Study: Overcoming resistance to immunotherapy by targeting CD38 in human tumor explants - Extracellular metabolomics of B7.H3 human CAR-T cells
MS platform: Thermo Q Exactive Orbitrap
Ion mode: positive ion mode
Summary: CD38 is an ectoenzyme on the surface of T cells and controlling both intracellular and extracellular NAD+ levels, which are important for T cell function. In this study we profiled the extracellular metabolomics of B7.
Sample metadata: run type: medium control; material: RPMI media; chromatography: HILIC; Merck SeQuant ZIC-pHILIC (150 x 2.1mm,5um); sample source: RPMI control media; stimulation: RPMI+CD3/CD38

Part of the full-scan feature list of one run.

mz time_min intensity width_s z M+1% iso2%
114.067 7.41 4.6e6 5 - - -
117.074 7.43 9.4e7 17 - - -
116.076 7.45 6.0e6 15 1 5 -
119.049 7.51 7.4e6 3 - - -
165.055 7.53 4.8e7 5 - - -
189.124 7.53 6.8e6 13 1 9 -
137.079 7.53 5.6e6 5 1 7 -
118.086 7.55 4.3e7 17 - - -
112.087 7.55 7.4e6 5 - - -
114.066 7.55 6.7e6 5 - - -
247.093 7.57 1.2e7 15 1 15 2
182.081 7.63 4.9e8 13 1 10 1
136.076 7.63 1.3e8 13 1 9 -
165.055 7.63 1.2e8 12 1 9 1
123.044 7.63 5.4e7 13 1 8 -
256.093 7.63 3.9e7 17 1 11 -
119.049 7.63 2.9e7 9 1 8 -
147.044 7.63 2.7e7 13 1 9 -
263.076 7.63 1.8e7 20 1 11 2
118.065 7.63 8.4e6 10 1 8 -
170.093 7.64 1.2e8 15 1 7 -
192.109 7.64 4.2e7 13 - - -
229.155 7.64 1.5e7 14 1 13 -
145.100 7.64 9.9e6 8 - - -
174.085 7.64 8.3e6 13 - - -
124.087 7.64 4.0e6 5 - - -
245.066 7.66 5.9e6 18 1 12 -
128.071 7.66 4.8e6 14 1 9 60
146.081 7.72 3.4e7 12 1 6 -
189.087 7.72 7.3e6 13 1 9 -
83.060 7.76 3.9e6 17 - - -
309.127 7.80 6.7e6 7 - - -
114.066 7.80 6.0e6 5 - - -
112.087 7.80 5.5e6 5 - - -
150.058 7.80 4.2e6 22 1 11 -
144.102 7.82 8.6e6 5 - - -
148.043 7.84 5.8e6 12 1 7 -
162.113 7.86 4.8e8 12 1 8 1
344.134 7.86 4.0e7 23 1 16 3
326.123 7.86 1.0e7 24 1 16 -
146.118 7.88 3.3e7 13 1 7 -
263.124 7.88 2.5e7 15 - - -
160.133 7.88 1.1e7 13 1 8 3
233.113 7.88 8.1e6 14 1 10 -
219.098 7.88 7.1e6 12 - - -
132.102 7.91 2.0e7 70 1 7 -
309.127 7.91 5.3e6 8 - - -
112.087 7.91 4.7e6 5 - - -
114.066 7.91 4.0e6 5 - - -
144.102 7.93 2.1e7 11 1 7 -
134.081 7.95 4.2e6 14 1 7 20
217.082 7.97 1.0e7 25 1 9 -
171.113 7.99 7.1e6 67 1 10 -
74.097 7.99 4.8e6 20 - - -
234.077 7.99 4.1e6 23 1 9 6
83.060 7.99 3.7e6 51 1 6 -
203.053 8.01 1.1e7 11 1 6 -
204.087 8.01 4.0e6 13 1 9 -
175.108 8.03 1.8e8 15 1 8 1
391.102 8.03 3.2e7 13 1 13 3
386.147 8.03 1.5e7 14 1 14 3
390.106 8.03 8.5e6 13 - - -
407.076 8.03 7.5e6 13 1 14 6
180.087 8.03 6.9e6 15 1 6 -
276.144 8.03 4.3e6 10 1 13 -
112.076 8.05 3.7e6 13 - - -
279.101 8.07 5.0e6 9 1 11 5
274.103 8.09 2.3e7 16 1 11 -
104.071 8.09 2.1e7 15 1 5 -
297.094 8.10 6.6e6 10 1 10 10
148.097 8.14 1.7e7 17 1 6 -
130.086 8.14 4.5e6 12 1 6 -
229.082 8.16 4.6e6 12 - - -
256.082 8.22 4.2e6 17 1 13 -
192.087 8.22 4.1e6 9 1 7 -
166.053 8.24 2.0e8 7 - - -
249.108 8.24 4.0e7 9 1 10 1
328.106 8.24 1.7e7 12 1 12 4
168.049 8.24 9.3e6 7 - - -
283.140 8.26 3.9e6 16 1 11 -
202.082 8.28 8.9e6 15 1 9 -
166.053 8.34 2.8e8 9 1 5 5
149.027 8.34 3.2e7 13 1 6 4
274.092 8.34 2.0e7 13 1 13 -
188.035 8.34 1.1e7 10 1 6 4
172.067 8.34 9.0e6 13 - - -
314.085 8.35 1.1e7 15 1 12 -
247.129 8.37 7.8e6 12 1 10 -
230.114 8.45 1.1e7 13 1 11 2
214.071 8.47 1.5e7 9 1 9 -
205.068 8.47 1.5e7 16 1 6 -
203.066 8.47 8.8e6 13 1 10 -
187.072 8.47 8.2e6 9 1 8 -
174.087 8.49 3.1e7 13 1 6 -
168.077 8.49 2.0e7 12 1 7 -
132.066 8.49 5.9e6 12 1 4 -
90.055 8.49 4.8e6 13 - - -
229.118 8.51 1.8e7 55 1 10 -
247.140 8.51 1.4e7 11 1 9 -
259.092 8.51 9.8e6 9 1 11 -
247.093 8.51 4.3e6 16 - - -
244.082 8.55 5.0e7 9 1 10 1
217.082 8.55 1.1e7 9 1 8 -
104.071 8.55 7.8e6 11 - - -
155.045 8.55 4.8e6 8 1 6 -
194.103 8.57 9.1e7 16 1 7 1
104.107 8.57 4.8e7 5 - - -
176.092 8.57 4.8e7 13 1 8 1
148.097 8.57 1.0e7 8 1 7 -
178.071 8.57 5.3e6 11 1 8 -
134.081 8.57 4.6e6 8 1 6 -
212.095 8.58 8.0e7 11 1 7 4
282.118 8.58 4.9e7 8 1 11 2
264.108 8.58 2.5e7 8 - - -
235.093 8.58 4.0e6 8 1 9 -
342.120 8.60 7.6e6 7 1 11 -
203.053 8.60 5.0e6 7 1 9 -
205.118 8.60 4.9e6 9 1 9 -
391.102 8.62 5.8e6 7 1 17 -
302.071 8.64 8.3e6 9 1 5 4
219.098 8.66 9.3e6 14 1 10 -
319.077 8.66 5.4e6 10 1 14 -
385.150 8.66 5.2e6 11 - - -
386.146 8.68 2.1e7 11 1 15 3
294.118 8.68 1.1e7 13 1 14 2
202.035 8.68 6.9e6 13 1 7 -
276.108 8.68 3.9e6 11 1 11 -
104.107 8.72 4.4e8 6 - - -
116.071 8.72 1.6e7 32 - - -
158.118 8.78 7.8e6 10 1 10 -
200.165 8.78 5.2e6 10 1 15 -
156.077 8.79 3.6e8 3 1 16 -
132.066 8.79 1.0e8 3 - - -
713.067 8.79 1.8e7 19 - - -
715.064 8.79 1.5e7 21 1 7 60
198.097 8.79 1.1e7 33 1 7 -
144.102 8.79 4.6e6 10 - - -
264.054 8.79 3.9e6 10 - - -
292.156 8.81 7.7e6 18 1 15 -
104.107 8.83 9.7e8 11 1 6 -
86.060 8.83 2.2e7 5 - - -
90.055 8.83 1.2e7 5 - - -
499.057 8.83 5.0e6 19 - - -
340.047 8.83 4.8e6 19 - - -
130.050 8.85 1.5e7 19 - - -
114.055 8.85 1.3e7 6 - - -
146.081 8.85 8.4e6 10 - - -
497.060 8.85 4.3e6 18 - - -
120.066 8.87 1.8e8 9 1 4 15
102.055 8.87 2.9e7 10 1 4 -
711.070 8.87 1.6e7 19 - - -
129.066 8.87 9.2e6 3 - - -
132.066 8.89 1.1e9 6 - - -
118.079 8.89 1.9e7 8 - - -
74.060 8.89 1.6e7 11 1 4 -
144.048 8.89 1.2e7 7 - - -
709.073 8.89 8.3e6 19 - - -
338.050 8.89 5.2e6 21 - - -
444.057 8.89 4.9e6 21 - - -
446.054 8.89 4.7e6 21 - - -
132.076 8.91 1.1e9 9 1 4 1
156.077 8.91 9.9e8 13 1 7 1
258.110 8.91 1.9e8 10 1 9 2
110.071 8.91 1.7e8 9 1 0 -
165.088 8.91 8.9e7 16 - - -
265.112 8.91 7.5e7 14 1 12 4
441.163 8.91 2.2e7 11 1 20 3
116.071 8.91 1.4e7 11 1 5 -
178.059 8.91 1.2e7 10 1 7 -
157.074 8.91 1.0e7 13 - - -
111.075 8.91 1.0e7 14 - - -
125.076 8.91 9.4e6 11 - - -
139.098 8.91 5.1e6 10 - - -
140.082 8.91 4.5e6 8 - - -
164.085 8.91 4.3e6 14 - - -
112.087 8.91 3.9e6 7 - - -
501.054 8.91 3.8e6 19 - - -
114.055 8.93 2.2e7 6 1 6 -
133.069 8.95 6.4e7 13 1 2 1
86.060 8.95 4.6e7 11 1 4 -
132.073 8.95 1.9e7 7 - - -
114.066 8.95 1.4e7 8 1 7 -
132.072 8.95 1.3e7 8 - - -
133.074 8.95 1.2e7 9 1 7 6
132.061 8.95 8.9e6 13 - - -
111.055 8.95 8.0e6 14 - - -
132.085 8.95 7.3e6 8 - - -
202.108 8.95 4.3e6 14 - - -
132.062 8.97 9.3e6 7 - - -
162.076 8.99 1.3e7 29 1 7 -
318.130 8.99 1.1e7 5 - - -
180.087 8.99 1.0e7 41 1 8 -
83.060 8.99 5.3e6 27 - - -
144.066 9.00 7.2e6 25 1 8 -
196.097 9.00 3.9e6 10 1 17 -
129.066 9.02 9.7e7 13 1 5 1
90.055 9.04 5.7e7 11 1 3 -
217.130 9.04 1.4e7 11 1 9 -
164.092 9.04 7.8e6 14 - - -
94.062 9.04 4.8e6 10 - - -
